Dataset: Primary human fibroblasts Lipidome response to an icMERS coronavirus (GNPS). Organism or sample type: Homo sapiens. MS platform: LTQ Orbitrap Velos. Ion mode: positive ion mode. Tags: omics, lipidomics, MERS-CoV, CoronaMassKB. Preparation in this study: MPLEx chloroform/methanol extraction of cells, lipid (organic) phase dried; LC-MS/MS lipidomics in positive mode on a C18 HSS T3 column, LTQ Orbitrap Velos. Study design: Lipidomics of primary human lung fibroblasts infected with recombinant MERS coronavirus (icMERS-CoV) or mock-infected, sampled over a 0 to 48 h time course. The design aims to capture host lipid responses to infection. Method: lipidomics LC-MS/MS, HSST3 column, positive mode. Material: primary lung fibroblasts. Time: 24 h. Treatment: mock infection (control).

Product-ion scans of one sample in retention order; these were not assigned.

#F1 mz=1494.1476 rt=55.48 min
[mz 733.963 abund 5 / mz 734.694 abund 93 / mz 735.643 abund 6 / mz 748.659 abund 14 / mz 760.696 abund 100 / mz 761.686 abund 5 / mz 774.805 abund 14 / mz 917.770 abund 5 / mz 943.811 abund 5 / mz 1435.259 abund 7]

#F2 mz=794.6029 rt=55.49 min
[mz 184.111 abund 100 / mz 185.084 abund 4 / mz 611.670 abund 6 / mz 653.655 abund 10 / mz 735.623 abund 35]

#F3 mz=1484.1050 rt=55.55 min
[mz 718.730 abund 13 / mz 722.703 abund 4 / mz 734.789 abund 10 / mz 735.781 abund 14 / mz 736.783 abund 9 / mz 760.781 abund 100 / mz 761.681 abund 8 / mz 766.863 abund 6 / mz 1356.417 abund 7 / mz 1425.509 abund 5]

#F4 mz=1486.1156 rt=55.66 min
[mz 718.818 abund 41 / mz 719.652 abund 11 / mz 724.273 abund 17 / mz 756.761 abund 23 / mz 760.731 abund 75 / mz 761.771 abund 100 / mz 762.682 abund 47 / mz 768.845 abund 31 / mz 782.870 abund 28 / mz 1468.022 abund 16]

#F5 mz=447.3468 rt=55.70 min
[mz 85.102 abund 11 / mz 99.101 abund 10 / mz 141.094 abund 65 / mz 148.979 abund 4 / mz 289.149 abund 100 / mz 307.216 abund 30 / mz 429.459 abund 4 / mz 431.116 abund 10]

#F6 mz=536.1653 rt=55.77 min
[mz 149.045 abund 50 / mz 167.056 abund 16 / mz 221.084 abund 10 / mz 223.064 abund 10 / mz 281.051 abund 56 / mz 299.062 abund 100 / mz 341.018 abund 7 / mz 344.977 abund 21 / mz 359.029 abund 16 / mz 415.037 abund 43]

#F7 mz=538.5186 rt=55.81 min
[mz 149.045 abund 90 / mz 167.055 abund 25 / mz 264.269 abund 24 / mz 281.051 abund 43 / mz 283.049 abund 59 / mz 299.061 abund 80 / mz 300.062 abund 42 / mz 301.059 abund 100 / mz 346.975 abund 26 / mz 417.035 abund 86]

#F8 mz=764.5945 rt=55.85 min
[mz 125.000 abund 3 / mz 184.074 abund 100 / mz 185.077 abund 40 / mz 186.078 abund 46 / mz 187.081 abund 10]

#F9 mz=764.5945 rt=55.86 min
[mz 184.048 abund 100 / mz 185.011 abund 52 / mz 186.014 abund 50 / mz 187.006 abund 14 / mz 187.991 abund 2 / mz 378.405 abund 2 / mz 623.597 abund 9 / mz 705.687 abund 7 / mz 721.654 abund 5 / mz 746.734 abund 3]

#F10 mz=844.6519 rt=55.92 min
[mz 562.436 abund 14 / mz 589.729 abund 15 / mz 603.744 abund 13 / mz 659.793 abund 48 / mz 661.807 abund 14 / mz 703.677 abund 100 / mz 784.720 abund 36 / mz 785.693 abund 90 / mz 786.808 abund 46 / mz 826.875 abund 25]

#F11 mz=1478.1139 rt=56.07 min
[mz 716.768 abund 6 / mz 717.842 abund 9 / mz 718.739 abund 94 / mz 732.786 abund 11 / mz 744.821 abund 4 / mz 760.699 abund 100 / mz 761.762 abund 7 / mz 774.857 abund 12 / mz 943.881 abund 12 / mz 1419.392 abund 5]

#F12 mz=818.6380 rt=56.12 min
[mz 184.142 abund 45 / mz 255.228 abund 4 / mz 430.493 abund 4 / mz 510.423 abund 4 / mz 564.224 abund 3 / mz 633.732 abund 5 / mz 677.724 abund 51 / mz 759.695 abund 23 / mz 760.738 abund 100 / mz 801.791 abund 5]

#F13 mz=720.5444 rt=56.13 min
[mz 184.100 abund 17 / mz 185.123 abund 3 / mz 577.669 abund 11 / mz 578.717 abund 33 / mz 579.662 abund 100 / mz 580.509 abund 3]

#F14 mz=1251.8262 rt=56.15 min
[mz 257.208 abund 53 / mz 309.383 abund 61 / mz 631.726 abund 86 / mz 808.672 abund 83 / mz 822.794 abund 96 / mz 863.779 abund 73 / mz 1062.219 abund 55 / mz 1178.158 abund 57 / mz 1192.257 abund 100 / mz 1220.651 abund 91]

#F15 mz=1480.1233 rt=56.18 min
[mz 577.648 abund 22 / mz 718.641 abund 71 / mz 719.768 abund 100 / mz 720.755 abund 58 / mz 734.797 abund 17 / mz 746.768 abund 19 / mz 760.755 abund 99 / mz 761.689 abund 93 / mz 762.657 abund 83 / mz 775.699 abund 22]

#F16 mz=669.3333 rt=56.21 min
[mz 295.298 abund 80 / mz 340.047 abund 28 / mz 650.858 abund 7 / mz 652.286 abund 100]

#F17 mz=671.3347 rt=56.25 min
[mz 277.283 abund 3 / mz 295.296 abund 39 / mz 297.314 abund 16 / mz 340.013 abund 9 / mz 340.969 abund 5 / mz 342.004 abund 11 / mz 652.556 abund 7 / mz 654.239 abund 100]

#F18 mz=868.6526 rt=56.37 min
[mz 479.418 abund 19 / mz 504.515 abund 38 / mz 612.632 abund 23 / mz 613.736 abund 63 / mz 683.701 abund 100 / mz 783.785 abund 24 / mz 808.751 abund 22 / mz 809.729 abund 28 / mz 810.804 abund 50 / mz 850.835 abund 65]

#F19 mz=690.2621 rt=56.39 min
[mz 184.073 abund 33 / mz 339.398 abund 25 / mz 350.269 abund 93 / mz 351.283 abund 76 / mz 364.279 abund 63 / mz 365.255 abund 68 / mz 549.590 abund 73 / mz 633.579 abund 38 / mz 671.759 abund 100 / mz 672.682 abund 49]

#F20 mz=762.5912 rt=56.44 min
[mz 184.027 abund 100 / mz 185.037 abund 24 / mz 185.984 abund 9 / mz 378.278 abund 12 / mz 385.390 abund 4 / mz 744.747 abund 2]

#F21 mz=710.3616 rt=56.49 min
[mz 120.966 abund 12 / mz 164.008 abund 12 / mz 184.074 abund 31 / mz 186.077 abund 10 / mz 252.270 abund 12 / mz 264.269 abund 100 / mz 266.285 abund 10 / mz 282.279 abund 14 / mz 283.264 abund 17 / mz 311.295 abund 11]

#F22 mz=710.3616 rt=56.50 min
[mz 264.333 abund 53 / mz 283.311 abund 20 / mz 530.727 abund 91 / mz 548.695 abund 24 / mz 653.736 abund 30 / mz 654.700 abund 31 / mz 667.706 abund 100 / mz 691.715 abund 21 / mz 692.695 abund 49 / mz 693.758 abund 23]

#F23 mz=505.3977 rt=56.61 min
[mz 137.167 abund 5 / mz 221.197 abund 6 / mz 283.108 abund 12 / mz 417.235 abund 13 / mz 446.344 abund 7 / mz 447.526 abund 11 / mz 449.506 abund 9 / mz 473.566 abund 6 / mz 487.554 abund 100 / mz 489.286 abund 5]

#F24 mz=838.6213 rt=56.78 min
[mz 184.076 abund 100 / mz 185.061 abund 26 / mz 186.091 abund 9 / mz 262.125 abund 5 / mz 653.715 abund 38 / mz 791.754 abund 3 / mz 820.837 abund 2]

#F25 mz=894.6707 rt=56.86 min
[mz 158.117 abund 13 / mz 184.073 abund 100 / mz 185.077 abund 10 / mz 186.079 abund 8 / mz 506.369 abund 7 / mz 507.374 abund 7 / mz 508.352 abund 7 / mz 577.522 abund 7 / mz 649.527 abund 8 / mz 711.431 abund 20]

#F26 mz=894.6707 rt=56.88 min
[mz 506.565 abund 10 / mz 638.685 abund 27 / mz 639.657 abund 100 / mz 709.739 abund 24 / mz 711.418 abund 13 / mz 762.650 abund 23 / mz 763.686 abund 44 / mz 836.641 abund 54 / mz 876.842 abund 54 / mz 877.814 abund 14]

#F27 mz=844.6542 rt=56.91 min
[mz 184.135 abund 7 / mz 505.400 abund 7 / mz 589.654 abund 14 / mz 659.748 abund 24 / mz 703.777 abund 28 / mz 784.858 abund 8 / mz 785.672 abund 20 / mz 786.781 abund 100 / mz 799.072 abund 8 / mz 826.880 abund 11]

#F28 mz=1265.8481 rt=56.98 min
[mz 366.919 abund 32 / mz 440.492 abund 37 / mz 511.414 abund 39 / mz 576.813 abund 32 / mz 664.977 abund 29 / mz 679.799 abund 30 / mz 879.804 abund 47 / mz 937.064 abund 29 / mz 958.948 abund 100 / mz 1247.505 abund 50]

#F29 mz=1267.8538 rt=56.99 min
[mz 896.003 abund 35 / mz 925.890 abund 30 / mz 928.957 abund 26 / mz 1037.986 abund 28 / mz 1184.046 abund 27 / mz 1210.043 abund 33 / mz 1232.870 abund 28 / mz 1246.069 abund 39 / mz 1250.009 abund 100 / mz 1252.193 abund 38]

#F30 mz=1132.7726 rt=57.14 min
[mz 309.274 abund 71 / mz 490.032 abund 52 / mz 523.447 abund 77 / mz 528.424 abund 43 / mz 674.598 abund 40 / mz 744.666 abund 58 / mz 825.435 abund 47 / mz 929.258 abund 34 / mz 991.783 abund 38 / mz 1115.161 abund 100]

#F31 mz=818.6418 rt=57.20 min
[mz 184.034 abund 100 / mz 550.504 abund 13 / mz 633.713 abund 80 / mz 677.687 abund 73 / mz 758.865 abund 8 / mz 759.714 abund 27 / mz 760.812 abund 14 / mz 775.685 abund 39 / mz 800.714 abund 38 / mz 801.804 abund 13]

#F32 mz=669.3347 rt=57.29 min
[mz 295.287 abund 62 / mz 340.051 abund 22 / mz 552.825 abund 2 / mz 613.522 abund 4 / mz 650.647 abund 18 / mz 652.202 abund 100]

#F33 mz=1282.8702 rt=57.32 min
[mz 572.710 abund 23 / mz 829.116 abund 25 / mz 985.082 abund 18 / mz 990.848 abund 22 / mz 991.975 abund 83 / mz 1077.209 abund 19 / mz 1111.167 abund 19 / mz 1224.235 abund 23 / mz 1245.497 abund 33 / mz 1265.141 abund 100]

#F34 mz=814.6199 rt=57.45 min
[mz 184.042 abund 86 / mz 185.005 abund 22 / mz 185.977 abund 9 / mz 629.655 abund 100 / mz 673.672 abund 5 / mz 716.740 abund 3 / mz 754.554 abund 3 / mz 755.606 abund 22 / mz 771.572 abund 10 / mz 796.815 abund 5]

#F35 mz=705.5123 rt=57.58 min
[mz 184.005 abund 100 / mz 340.346 abund 19 / mz 364.285 abund 49 / mz 365.282 abund 85 / mz 366.266 abund 60 / mz 367.419 abund 17 / mz 391.306 abund 19 / mz 647.633 abund 32 / mz 686.684 abund 50 / mz 687.668 abund 64]

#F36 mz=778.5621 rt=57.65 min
[mz 385.353 abund 17 / mz 386.357 abund 35 / mz 387.343 abund 21 / mz 389.373 abund 17 / mz 390.336 abund 48 / mz 392.351 abund 76 / mz 393.349 abund 100 / mz 394.346 abund 51 / mz 637.663 abund 7 / mz 760.674 abund 39]

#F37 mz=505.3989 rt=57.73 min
[mz 151.139 abund 6 / mz 309.319 abund 8 / mz 323.231 abund 8 / mz 379.433 abund 7 / mz 393.407 abund 7 / mz 445.461 abund 8 / mz 447.469 abund 11 / mz 449.461 abund 7 / mz 487.508 abund 100 / mz 488.297 abund 7]

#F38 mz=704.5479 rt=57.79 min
[mz 339.344 abund 15 / mz 340.353 abund 28 / mz 341.353 abund 21 / mz 364.345 abund 70 / mz 365.332 abund 100 / mz 366.319 abund 63 / mz 391.348 abund 12 / mz 392.429 abund 9 / mz 563.656 abund 18 / mz 686.686 abund 37]

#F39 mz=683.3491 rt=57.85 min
[mz 291.248 abund 11 / mz 309.281 abund 77 / mz 339.983 abund 23 / mz 537.642 abund 7 / mz 552.738 abund 9 / mz 562.558 abund 5 / mz 626.687 abund 4 / mz 627.554 abund 10 / mz 664.832 abund 16 / mz 666.216 abund 100]

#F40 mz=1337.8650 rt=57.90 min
[mz 972.013 abund 81 / mz 973.016 abund 65 / mz 1045.165 abund 42 / mz 1127.245 abund 30 / mz 1132.060 abund 30 / mz 1134.070 abund 33 / mz 1183.660 abund 41 / mz 1236.255 abund 31 / mz 1267.182 abund 34 / mz 1319.955 abund 100]

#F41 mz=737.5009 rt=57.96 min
[mz 116.107 abund 11 / mz 123.117 abund 15 / mz 146.982 abund 7 / mz 184.074 abund 29 / mz 185.077 abund 11 / mz 186.078 abund 8 / mz 311.295 abund 7 / mz 328.322 abund 3 / mz 368.353 abund 100 / mz 394.368 abund 4]

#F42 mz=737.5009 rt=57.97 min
[mz 184.092 abund 10 / mz 185.038 abund 4 / mz 186.132 abund 3 / mz 368.428 abund 100 / mz 369.107 abund 4 / mz 450.551 abund 6 / mz 613.664 abund 20 / mz 690.727 abund 7 / mz 702.812 abund 3 / mz 719.713 abund 6]

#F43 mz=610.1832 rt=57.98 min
[mz 149.045 abund 16 / mz 221.085 abund 25 / mz 239.095 abund 17 / mz 281.052 abund 12 / mz 285.010 abund 29 / mz 299.062 abund 22 / mz 355.071 abund 100 / mz 400.986 abund 11 / mz 415.037 abund 10 / mz 418.996 abund 8]

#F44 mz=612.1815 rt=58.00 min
[mz 149.045 abund 25 / mz 221.084 abund 33 / mz 239.095 abund 21 / mz 285.010 abund 26 / mz 287.007 abund 19 / mz 299.062 abund 20 / mz 301.059 abund 15 / mz 355.070 abund 67 / mz 356.071 abund 42 / mz 357.068 abund 100]

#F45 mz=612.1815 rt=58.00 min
[mz 221.092 abund 4 / mz 281.048 abund 5 / mz 283.102 abund 4 / mz 355.109 abund 59 / mz 356.133 abund 41 / mz 357.101 abund 100 / mz 371.146 abund 3 / mz 373.122 abund 5 / mz 579.236 abund 8 / mz 595.111 abund 6]

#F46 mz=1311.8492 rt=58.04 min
[mz 607.703 abund 29 / mz 729.783 abund 24 / mz 744.834 abund 88 / mz 746.845 abund 31 / mz 1055.923 abund 85 / mz 1137.377 abund 36 / mz 1171.116 abund 38 / mz 1252.059 abund 53 / mz 1292.206 abund 100 / mz 1294.344 abund 42]

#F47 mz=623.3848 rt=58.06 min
[mz 399.136 abund 4 / mz 455.199 abund 31 / mz 511.262 abund 100 / mz 567.324 abund 21]

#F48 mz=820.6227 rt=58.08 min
[mz 184.089 abund 100 / mz 255.269 abund 6 / mz 283.305 abund 15 / mz 311.312 abund 11 / mz 635.678 abund 2 / mz 679.674 abund 91 / mz 680.477 abund 3 / mz 761.637 abund 4 / mz 802.786 abund 3]

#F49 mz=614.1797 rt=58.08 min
[mz 149.045 abund 27 / mz 221.084 abund 22 / mz 223.081 abund 25 / mz 287.007 abund 37 / mz 301.059 abund 26 / mz 355.070 abund 21 / mz 356.071 abund 27 / mz 357.068 abund 100 / mz 358.068 abund 47 / mz 359.066 abund 59]

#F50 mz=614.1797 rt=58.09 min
[mz 283.109 abund 5 / mz 355.155 abund 20 / mz 356.179 abund 30 / mz 357.147 abund 100 / mz 358.140 abund 52 / mz 359.141 abund 69 / mz 373.172 abund 5 / mz 375.149 abund 5 / mz 581.207 abund 11 / mz 597.418 abund 7]

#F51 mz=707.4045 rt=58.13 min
[mz 183.991 abund 21 / mz 321.984 abund 29 / mz 333.362 abund 25 / mz 351.342 abund 100 / mz 565.681 abund 10 / mz 566.603 abund 5 / mz 583.743 abund 3 / mz 688.825 abund 9 / mz 689.831 abund 16 / mz 690.452 abund 49]

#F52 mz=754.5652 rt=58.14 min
[mz 361.321 abund 14 / mz 362.308 abund 26 / mz 363.300 abund 15 / mz 364.280 abund 4 / mz 365.394 abund 4 / mz 392.367 abund 62 / mz 393.333 abund 100 / mz 394.306 abund 55 / mz 613.649 abund 46 / mz 736.675 abund 36]

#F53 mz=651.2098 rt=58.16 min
[mz 367.377 abund 13 / mz 590.580 abund 15 / mz 591.718 abund 24 / mz 593.654 abund 29 / mz 594.595 abund 19 / mz 595.580 abund 36 / mz 615.619 abund 16 / mz 632.744 abund 79 / mz 633.674 abund 100 / mz 634.656 abund 19]

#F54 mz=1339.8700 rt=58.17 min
[mz 566.624 abund 79 / mz 602.764 abund 49 / mz 649.794 abund 37 / mz 737.557 abund 41 / mz 756.534 abund 38 / mz 772.862 abund 42 / mz 774.871 abund 100 / mz 1128.044 abund 42 / mz 1321.585 abund 56 / mz 1323.345 abund 47]

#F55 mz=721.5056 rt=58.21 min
[mz 184.088 abund 100 / mz 185.073 abund 20 / mz 186.140 abund 4 / mz 364.366 abund 3 / mz 581.767 abund 3 / mz 598.641 abund 6 / mz 607.537 abund 4 / mz 663.598 abund 56 / mz 664.582 abund 4 / mz 705.501 abund 7]

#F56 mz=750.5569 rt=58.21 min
[mz 120.966 abund 10 / mz 164.008 abund 27 / mz 184.074 abund 100 / mz 185.077 abund 27 / mz 186.078 abund 17 / mz 359.258 abund 12 / mz 361.275 abund 10 / mz 387.290 abund 30 / mz 587.535 abund 10 / mz 707.499 abund 36]

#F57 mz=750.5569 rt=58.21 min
[mz 184.043 abund 29 / mz 364.304 abund 60 / mz 387.341 abund 21 / mz 390.323 abund 49 / mz 392.324 abund 38 / mz 412.391 abund 12 / mz 609.688 abund 19 / mz 663.556 abund 20 / mz 707.675 abund 100 / mz 732.642 abund 31]

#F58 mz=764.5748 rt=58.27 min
[mz 184.100 abund 87 / mz 185.030 abund 26 / mz 378.331 abund 100 / mz 387.369 abund 38 / mz 406.454 abund 16 / mz 579.698 abund 34 / mz 623.734 abund 20 / mz 640.700 abund 8 / mz 663.562 abund 23 / mz 746.651 abund 30]

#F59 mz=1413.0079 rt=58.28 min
[mz 337.256 abund 64 / mz 557.711 abund 98 / mz 796.871 abund 73 / mz 989.476 abund 76 / mz 1257.751 abund 69 / mz 1387.738 abund 100 / mz 1394.265 abund 76 / mz 1395.137 abund 100 / mz 1396.270 abund 70 / mz 1408.428 abund 72]

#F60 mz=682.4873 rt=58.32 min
[mz 409.454 abund 3 / mz 475.309 abund 3 / mz 537.863 abund 5 / mz 562.680 abund 6 / mz 590.865 abund 5 / mz 629.617 abund 3 / mz 647.783 abund 7 / mz 651.451 abund 8 / mz 664.748 abund 33 / mz 665.669 abund 100]

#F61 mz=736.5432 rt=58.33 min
[mz 125.000 abund 4 / mz 184.074 abund 100 / mz 185.077 abund 23 / mz 186.078 abund 10 / mz 294.316 abund 37 / mz 295.319 abund 33 / mz 296.323 abund 8 / mz 439.201 abund 6 / mz 495.266 abund 24 / mz 551.328 abund 16]

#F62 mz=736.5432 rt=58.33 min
[mz 184.078 abund 26 / mz 185.069 abund 6 / mz 294.347 abund 18 / mz 295.310 abund 19 / mz 296.302 abund 3 / mz 607.457 abund 6 / mz 663.550 abund 100 / mz 664.644 abund 5 / mz 701.712 abund 3 / mz 718.880 abund 4]

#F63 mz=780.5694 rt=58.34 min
[mz 387.349 abund 21 / mz 388.351 abund 36 / mz 389.360 abund 27 / mz 391.395 abund 7 / mz 392.385 abund 70 / mz 393.376 abund 100 / mz 394.346 abund 47 / mz 638.732 abund 9 / mz 639.684 abund 83 / mz 762.700 abund 32]

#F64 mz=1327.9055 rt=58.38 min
[mz 495.401 abund 19 / mz 496.367 abund 23 / mz 497.467 abund 8 / mz 552.487 abund 13 / mz 553.494 abund 9 / mz 607.644 abund 21 / mz 608.452 abund 30 / mz 663.554 abund 48 / mz 664.559 abund 100 / mz 665.595 abund 57]

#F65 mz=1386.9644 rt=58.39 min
[mz 725.535 abund 100 / mz 811.204 abund 40 / mz 820.813 abund 37 / mz 1022.104 abund 92 / mz 1024.575 abund 59 / mz 1078.645 abund 44 / mz 1102.313 abund 55 / mz 1221.359 abund 41 / mz 1316.605 abund 40 / mz 1369.342 abund 44]

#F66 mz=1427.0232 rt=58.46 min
[mz 398.268 abund 25 / mz 541.514 abund 24 / mz 546.987 abund 27 / mz 603.018 abund 27 / mz 764.609 abund 40 / mz 1001.199 abund 26 / mz 1304.009 abund 31 / mz 1363.282 abund 45 / mz 1396.896 abund 30 / mz 1397.683 abund 100]

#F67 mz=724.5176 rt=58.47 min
[mz 184.088 abund 9 / mz 364.353 abund 27 / mz 599.747 abund 7 / mz 600.710 abund 6 / mz 609.625 abund 6 / mz 663.617 abund 10 / mz 664.574 abund 43 / mz 665.566 abund 100 / mz 681.617 abund 97 / mz 706.679 abund 13]

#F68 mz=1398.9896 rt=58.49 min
[mz 491.684 abund 100 / mz 789.739 abund 48 / mz 858.809 abund 54 / mz 878.032 abund 38 / mz 1066.005 abund 53 / mz 1241.582 abund 49 / mz 1344.751 abund 47 / mz 1352.206 abund 67 / mz 1360.753 abund 77 / mz 1389.083 abund 89]

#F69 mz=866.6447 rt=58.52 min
[mz 184.036 abund 89 / mz 184.987 abund 32 / mz 186.019 abund 10 / mz 204.139 abund 24 / mz 506.480 abund 28 / mz 611.737 abund 51 / mz 681.703 abund 100 / mz 806.887 abund 14 / mz 848.807 abund 33 / mz 849.676 abund 11]

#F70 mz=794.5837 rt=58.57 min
[mz 184.038 abund 95 / mz 508.602 abund 2 / mz 526.462 abund 12 / mz 614.754 abund 2 / mz 653.670 abund 100 / mz 663.617 abund 8 / mz 664.649 abund 2 / mz 735.635 abund 14 / mz 751.570 abund 3]

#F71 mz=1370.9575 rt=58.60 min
[mz 586.837 abund 16 / mz 762.679 abund 17 / mz 788.711 abund 100 / mz 869.183 abund 14 / mz 870.734 abund 25 / mz 979.181 abund 20 / mz 1018.474 abund 15 / mz 1311.927 abund 18 / mz 1346.443 abund 20 / mz 1354.523 abund 45]

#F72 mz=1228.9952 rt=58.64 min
[mz 390.009 abund 67 / mz 465.793 abund 65 / mz 543.445 abund 95 / mz 604.475 abund 94 / mz 616.383 abund 65 / mz 716.476 abund 60 / mz 964.930 abund 61 / mz 1055.927 abund 61 / mz 1164.843 abund 86 / mz 1211.205 abund 100]

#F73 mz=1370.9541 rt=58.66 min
[mz 609.879 abund 34 / mz 778.765 abund 27 / mz 787.022 abund 39 / mz 787.775 abund 82 / mz 829.680 abund 30 / mz 883.352 abund 48 / mz 1078.448 abund 50 / mz 1348.863 abund 47 / mz 1353.230 abund 100 / mz 1365.820 abund 51]

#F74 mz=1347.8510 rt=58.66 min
[mz 106.903 abund 9 / mz 381.365 abund 8 / mz 551.315 abund 15 / mz 607.367 abund 10 / mz 685.436 abund 94 / mz 686.438 abund 100 / mz 761.920 abund 8 / mz 1158.125 abund 15 / mz 1298.763 abund 9 / mz 1315.969 abund 8]

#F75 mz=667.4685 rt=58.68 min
[mz 554.461 abund 7 / mz 555.429 abund 11 / mz 609.598 abund 6 / mz 610.549 abund 35 / mz 611.491 abund 100 / mz 612.414 abund 3 / mz 649.642 abund 4]

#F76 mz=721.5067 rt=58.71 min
[mz 184.084 abund 100 / mz 184.848 abund 15 / mz 411.396 abund 3 / mz 424.930 abund 4 / mz 483.590 abund 4 / mz 491.092 abund 4 / mz 579.672 abund 15 / mz 580.751 abund 57 / mz 663.757 abund 9 / mz 703.955 abund 4]

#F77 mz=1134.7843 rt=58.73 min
[mz 498.534 abund 65 / mz 532.353 abund 40 / mz 631.058 abund 39 / mz 853.045 abund 35 / mz 866.878 abund 39 / mz 886.943 abund 39 / mz 1075.038 abund 38 / mz 1102.078 abund 53 / mz 1117.192 abund 100 / mz 1118.139 abund 31]

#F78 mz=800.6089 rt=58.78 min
[mz 184.034 abund 63 / mz 414.321 abund 8 / mz 507.280 abund 4 / mz 659.690 abund 20 / mz 677.777 abund 10 / mz 741.591 abund 62 / mz 742.374 abund 2 / mz 757.654 abund 100 / mz 782.835 abund 3]

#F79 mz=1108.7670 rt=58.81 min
[mz 228.012 abund 19 / mz 498.497 abund 31 / mz 504.612 abund 19 / mz 614.548 abund 18 / mz 870.613 abund 27 / mz 922.053 abund 20 / mz 928.396 abund 17 / mz 962.794 abund 27 / mz 1091.084 abund 100 / mz 1092.107 abund 21]

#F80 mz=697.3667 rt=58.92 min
[mz 305.355 abund 17 / mz 323.369 abund 100 / mz 340.050 abund 24 / mz 678.663 abund 3 / mz 679.709 abund 16 / mz 680.450 abund 68]

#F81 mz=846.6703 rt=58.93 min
[mz 184.134 abund 63 / mz 590.751 abund 16 / mz 591.719 abund 65 / mz 661.733 abund 77 / mz 705.667 abund 100 / mz 786.748 abund 18 / mz 787.705 abund 94 / mz 788.813 abund 60 / mz 828.940 abund 52 / mz 829.925 abund 33]

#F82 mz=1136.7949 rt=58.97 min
[mz 498.494 abund 71 / mz 746.763 abund 44 / mz 776.557 abund 49 / mz 777.715 abund 51 / mz 870.127 abund 37 / mz 895.639 abund 48 / mz 1064.150 abund 48 / mz 1077.061 abund 100 / mz 1101.159 abund 38 / mz 1119.003 abund 56]

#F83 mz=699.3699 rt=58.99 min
[mz 305.317 abund 11 / mz 307.347 abund 8 / mz 323.343 abund 52 / mz 324.337 abund 31 / mz 325.355 abund 39 / mz 340.105 abund 15 / mz 342.027 abund 16 / mz 568.838 abund 8 / mz 681.660 abund 30 / mz 682.378 abund 100]

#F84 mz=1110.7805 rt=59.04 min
[mz 318.365 abund 19 / mz 498.408 abund 100 / mz 740.433 abund 17 / mz 773.045 abund 18 / mz 856.024 abund 30 / mz 866.910 abund 26 / mz 1051.168 abund 27 / mz 1055.266 abund 22 / mz 1081.462 abund 29 / mz 1093.211 abund 41]

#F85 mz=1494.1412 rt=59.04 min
[mz 95.086 abund 6 / mz 106.902 abund 6 / mz 124.999 abund 7 / mz 184.074 abund 100 / mz 605.547 abund 22 / mz 606.557 abund 28 / mz 607.557 abund 12 / mz 1159.590 abund 6 / mz 1269.972 abund 6 / mz 1298.695 abund 8]

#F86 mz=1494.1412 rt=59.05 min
[mz 605.665 abund 67 / mz 606.676 abund 100 / mz 607.685 abund 44 / mz 746.652 abund 44 / mz 747.702 abund 61 / mz 748.702 abund 37]

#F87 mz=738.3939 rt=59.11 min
[mz 311.341 abund 12 / mz 361.362 abund 15 / mz 378.391 abund 73 / mz 482.522 abund 12 / mz 558.672 abund 18 / mz 597.713 abund 8 / mz 663.469 abund 45 / mz 665.558 abund 20 / mz 695.622 abund 100 / mz 720.707 abund 33]

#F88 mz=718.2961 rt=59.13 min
[mz 184.065 abund 53 / mz 339.347 abund 20 / mz 340.414 abund 21 / mz 378.317 abund 96 / mz 379.320 abund 100 / mz 380.340 abund 14 / mz 393.388 abund 11 / mz 577.641 abund 97 / mz 699.750 abund 34 / mz 700.713 abund 16]

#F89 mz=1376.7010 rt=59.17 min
[mz 1010.778 abund 77 / mz 1012.972 abund 71 / mz 1013.635 abund 63 / mz 1032.039 abund 56 / mz 1174.045 abund 100 / mz 1195.888 abund 72 / mz 1300.024 abund 67 / mz 1341.817 abund 68 / mz 1359.165 abund 86 / mz 1371.839 abund 82]

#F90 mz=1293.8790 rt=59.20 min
[mz 604.800 abund 100 / mz 643.153 abund 45 / mz 810.896 abund 48 / mz 986.995 abund 37 / mz 1037.947 abund 63 / mz 1090.978 abund 83 / mz 1221.373 abund 87 / mz 1234.259 abund 49 / mz 1262.168 abund 45 / mz 1276.093 abund 46]

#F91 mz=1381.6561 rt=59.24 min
[mz 684.452 abund 44 / mz 797.765 abund 100 / mz 812.828 abund 37 / mz 1015.869 abund 37 / mz 1016.908 abund 42 / mz 1177.906 abund 40 / mz 1235.426 abund 39 / mz 1321.903 abund 46 / mz 1360.582 abund 36 / mz 1363.375 abund 35]

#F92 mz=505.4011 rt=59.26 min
[mz 151.116 abund 6 / mz 281.276 abund 7 / mz 309.300 abund 7 / mz 323.345 abund 9 / mz 379.442 abund 8 / mz 421.488 abund 7 / mz 447.484 abund 7 / mz 449.379 abund 7 / mz 487.483 abund 100 / mz 488.442 abund 8]

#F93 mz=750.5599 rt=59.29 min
[mz 184.112 abund 24 / mz 364.350 abund 64 / mz 387.374 abund 29 / mz 390.396 abund 46 / mz 392.401 abund 26 / mz 607.675 abund 45 / mz 608.813 abund 22 / mz 609.756 abund 100 / mz 663.370 abund 24 / mz 707.708 abund 23]

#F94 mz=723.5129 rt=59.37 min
[mz 146.982 abund 16 / mz 184.073 abund 100 / mz 185.077 abund 34 / mz 186.078 abund 20 / mz 496.272 abund 9 / mz 551.326 abund 5 / mz 552.334 abund 15 / mz 608.396 abund 11 / mz 611.424 abund 7 / mz 667.489 abund 8]

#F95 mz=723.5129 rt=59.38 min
[mz 184.070 abund 43 / mz 185.048 abund 14 / mz 599.709 abund 34 / mz 663.594 abund 54 / mz 664.605 abund 100 / mz 665.619 abund 12 / mz 667.648 abund 25 / mz 704.842 abund 15 / mz 705.692 abund 53 / mz 706.620 abund 35]

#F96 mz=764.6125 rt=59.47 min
[mz 184.074 abund 100 / mz 185.077 abund 24 / mz 186.078 abund 10 / mz 262.254 abund 14 / mz 764.607 abund 4]

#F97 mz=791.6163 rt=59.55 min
[mz 125.000 abund 3 / mz 184.073 abund 100 / mz 185.077 abund 33 / mz 186.078 abund 22 / mz 187.081 abund 3]

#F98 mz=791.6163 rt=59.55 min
[mz 184.109 abund 66 / mz 185.061 abund 27 / mz 186.033 abund 19 / mz 187.032 abund 4 / mz 605.695 abund 14 / mz 606.697 abund 100 / mz 611.816 abund 13 / mz 613.898 abund 4 / mz 748.669 abund 4 / mz 773.821 abund 3]

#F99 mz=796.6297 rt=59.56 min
[mz 183.994 abund 38 / mz 613.578 abund 2 / mz 655.674 abund 100 / mz 737.604 abund 12]

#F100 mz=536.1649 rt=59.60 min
[mz 149.045 abund 54 / mz 167.056 abund 17 / mz 221.085 abund 10 / mz 223.064 abund 10 / mz 281.052 abund 56 / mz 299.062 abund 100 / mz 344.977 abund 25 / mz 359.029 abund 15 / mz 415.037 abund 38 / mz 508.546 abund 8]

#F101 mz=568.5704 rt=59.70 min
[mz 284.318 abund 4 / mz 300.376 abund 5 / mz 549.988 abund 5 / mz 550.705 abund 100 / mz 551.605 abund 4]

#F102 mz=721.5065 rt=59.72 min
[mz 184.090 abund 100 / mz 185.012 abund 9 / mz 371.166 abund 10 / mz 551.707 abund 11 / mz 579.723 abund 14 / mz 580.815 abund 28 / mz 663.506 abund 8 / mz 702.995 abund 14 / mz 703.736 abund 9 / mz 704.641 abund 8]

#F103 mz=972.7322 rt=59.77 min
[mz 184.073 abund 25 / mz 227.200 abund 9 / mz 264.270 abund 62 / mz 522.662 abund 8 / mz 540.281 abund 7 / mz 591.723 abund 8 / mz 622.689 abund 6 / mz 635.817 abund 7 / mz 831.322 abund 7 / mz 972.719 abund 100]

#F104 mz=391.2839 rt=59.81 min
[mz 71.081 abund 8 / mz 113.077 abund 30 / mz 149.011 abund 92 / mz 167.009 abund 20 / mz 261.189 abund 20 / mz 278.153 abund 3 / mz 279.149 abund 100 / mz 279.770 abund 4 / mz 373.346 abund 6]

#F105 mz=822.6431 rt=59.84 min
[mz 184.058 abund 46 / mz 184.826 abund 2 / mz 639.723 abund 4 / mz 681.707 abund 100 / mz 682.339 abund 4 / mz 762.724 abund 4 / mz 763.701 abund 45]

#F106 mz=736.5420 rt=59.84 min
[mz 125.000 abund 2 / mz 184.073 abund 100 / mz 185.077 abund 25 / mz 186.078 abund 11 / mz 294.316 abund 7 / mz 495.266 abund 2 / mz 551.330 abund 3 / mz 607.392 abund 2 / mz 612.570 abund 3]

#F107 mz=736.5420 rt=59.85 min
[mz 184.037 abund 77 / mz 185.051 abund 19 / mz 595.756 abund 10 / mz 612.674 abund 35 / mz 662.908 abund 10 / mz 663.666 abund 100 / mz 701.855 abund 10 / mz 717.902 abund 9 / mz 718.794 abund 14 / mz 719.720 abund 20]

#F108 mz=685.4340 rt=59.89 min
[mz 341.066 abund 10 / mz 355.120 abund 13 / mz 356.107 abund 18 / mz 429.152 abund 60 / mz 430.144 abund 100 / mz 431.072 abund 10 / mz 568.799 abund 12 / mz 666.865 abund 9 / mz 667.717 abund 27 / mz 668.567 abund 9]

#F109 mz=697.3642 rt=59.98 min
[mz 305.360 abund 17 / mz 323.318 abund 100 / mz 324.123 abund 3 / mz 340.026 abund 25 / mz 566.693 abund 5 / mz 599.560 abund 3 / mz 638.764 abund 3 / mz 641.596 abund 8 / mz 678.705 abund 10 / mz 680.256 abund 86]

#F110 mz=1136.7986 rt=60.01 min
[mz 552.449 abund 48 / mz 554.773 abund 47 / mz 851.614 abund 42 / mz 974.967 abund 81 / mz 975.917 abund 58 / mz 1019.138 abund 43 / mz 1070.334 abund 40 / mz 1076.205 abund 41 / mz 1101.066 abund 49 / mz 1119.159 abund 100]

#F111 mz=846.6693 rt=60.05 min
[mz 184.157 abund 11 / mz 661.732 abund 100 / mz 705.815 abund 10 / mz 787.425 abund 30 / mz 788.556 abund 9 / mz 803.839 abund 7 / mz 810.955 abund 5 / mz 811.995 abund 4 / mz 828.831 abund 27 / mz 829.947 abund 9]

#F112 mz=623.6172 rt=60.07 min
[mz 300.373 abund 3 / mz 340.391 abund 3 / mz 511.488 abund 2 / mz 563.512 abund 4 / mz 565.644 abund 100 / mz 567.399 abund 41 / mz 604.672 abund 5 / mz 605.661 abund 37 / mz 606.719 abund 18]

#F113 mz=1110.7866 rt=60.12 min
[mz 572.099 abund 41 / mz 783.803 abund 44 / mz 811.849 abund 100 / mz 826.689 abund 49 / mz 882.787 abund 42 / mz 897.030 abund 43 / mz 1050.940 abund 86 / mz 1066.831 abund 63 / mz 1079.339 abund 89 / mz 1093.160 abund 93]

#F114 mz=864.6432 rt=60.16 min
[mz 184.054 abund 100 / mz 506.426 abund 5 / mz 679.764 abund 17 / mz 681.557 abund 4 / mz 804.883 abund 6 / mz 805.701 abund 23 / mz 828.838 abund 3 / mz 846.100 abund 5 / mz 846.971 abund 12 / mz 847.876 abund 4]

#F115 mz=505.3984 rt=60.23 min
[mz 151.130 abund 7 / mz 283.183 abund 5 / mz 323.393 abund 4 / mz 417.237 abund 5 / mz 445.402 abund 5 / mz 447.434 abund 5 / mz 469.516 abund 7 / mz 487.518 abund 100 / mz 488.499 abund 7 / mz 496.874 abund 6]

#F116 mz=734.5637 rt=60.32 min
[mz 184.014 abund 100 / mz 184.989 abund 3 / mz 549.637 abund 5 / mz 593.627 abund 14 / mz 715.836 abund 4 / mz 716.768 abund 7 / mz 717.747 abund 4]

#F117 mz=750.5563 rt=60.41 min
[mz 184.062 abund 17 / mz 359.374 abund 19 / mz 364.420 abund 100 / mz 387.453 abund 51 / mz 390.367 abund 74 / mz 392.425 abund 25 / mz 609.713 abund 33 / mz 626.742 abund 41 / mz 663.578 abund 25 / mz 732.710 abund 52]

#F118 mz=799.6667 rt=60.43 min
[mz 184.066 abund 100 / mz 185.038 abund 3 / mz 657.772 abund 4 / mz 658.682 abund 47 / mz 739.682 abund 4 / mz 740.712 abund 14 / mz 756.730 abund 3 / mz 781.790 abund 25]
